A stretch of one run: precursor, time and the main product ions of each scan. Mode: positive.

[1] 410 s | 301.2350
large: [190.9635]
medium: [216.9795, 198.9654, 184.0763, 180.9584, 172.9527, 162.9476, 154.9444, 136.9335, 118.9249, 104.1102, 86.1030]
small: [228.9779, 208.9756, 200.9872, 187.9421, 166.0670, 124.9994]

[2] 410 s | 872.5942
large: [502.3245]
medium: [504.3376, 503.3286, 443.2526, 104.1101]
small: [545.3405, 544.3315, 506.3340, 485.2607, 480.3481, 464.3094, 445.2525, 444.2588, 439.3013, 438.2909, 284.2961, 266.2821]

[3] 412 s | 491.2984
large: [480.3432, 104.1117]
medium: [481.3437, 477.2286, 459.2186, 446.2471, 445.2615, 292.2958, 228.9784, 210.9715, 184.0722, 100.0800]
small: [475.2183, 447.2426, 443.2427, 441.2110, 266.2880, 240.0948]

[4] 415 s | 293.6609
large: [184.0741]
medium: [228.9812, 216.9795, 190.9650, 125.0033, 104.1111]
small: [244.0234, 240.0957, 210.9669, 198.9679, 181.0280, 180.9577, 167.0250, 149.0142, 136.9354, 131.0047, 112.9947, 86.0979]

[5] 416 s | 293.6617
large: [184.0753]
medium: [246.9885, 216.9824, 172.9521, 167.0273, 125.0039, 112.9929, 104.1127]
small: [240.1024, 228.9831, 192.9575, 190.9670, 181.0238, 180.9607, 166.0668, 154.9426, 149.0159, 86.1012]

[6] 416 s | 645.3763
large: [341.3039]
medium: [560.3378, 342.3076, 220.0352, 188.0921, 152.0734]
small: [608.3529, 561.3260, 543.3270, 542.3298, 343.3118, 294.0735, 206.1026, 189.0977, 170.0845, 140.0747, 122.0642, 104.1104]

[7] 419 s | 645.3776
large: [341.3014]
medium: [560.3315, 542.3157, 342.3091, 206.1051, 188.0931, 140.0737]
small: [608.3535, 465.2351, 343.3148, 286.9886, 276.0703, 220.0388, 189.0984, 170.0828, 152.0721, 134.0647, 122.0614]

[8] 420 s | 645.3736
large: [341.3039]
medium: [561.3358, 560.3284, 542.3174, 465.2285, 294.0756, 188.0928, 134.0644]
small: [349.2247, 342.3087, 337.2742, 286.9920, 220.0391, 206.1086, 170.0818, 152.0725, 135.0076, 122.0655]

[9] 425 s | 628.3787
large: [188.0943]
medium: [545.3380, 544.3370, 276.0637, 250.0444, 220.0377, 152.0715, 140.0723, 134.0612, 122.0619]
small: [592.3601, 306.0675, 294.3198, 277.0701, 206.1022, 189.0966, 170.0761, 124.0782]

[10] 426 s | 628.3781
large: [220.0355, 188.0903, 122.0634]
medium: [545.3461, 544.3360, 276.0621, 206.1006, 152.0742]
small: [574.3464, 546.3449, 294.3172, 189.0968, 170.0836, 140.0739, 136.0137, 134.0641, 123.0609, 106.0693]

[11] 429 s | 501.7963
large: [461.2595, 341.3028]
medium: [477.2248, 443.2513, 195.0037]
small: [496.2386, 495.2354, 462.2672, 459.2188, 381.2959, 342.3072, 326.9523, 308.9445, 290.9297, 228.9784, 190.9625, 120.9689, 104.1108]

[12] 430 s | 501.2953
large: [461.2607]
medium: [443.2505]
small: [495.2356, 477.2271, 462.2645, 342.3098, 341.3010, 308.9496, 195.0026, 164.0098, 145.9995, 120.9696, 104.1115]

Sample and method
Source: Mus musculus
Instrument: maXis 4G
Extract: methanol-water (7:3)
Material: stomach
Treatment: PLT bile acid gavage
Dataset: Bile acids gavage experiment
Keywords: bile acids, mice
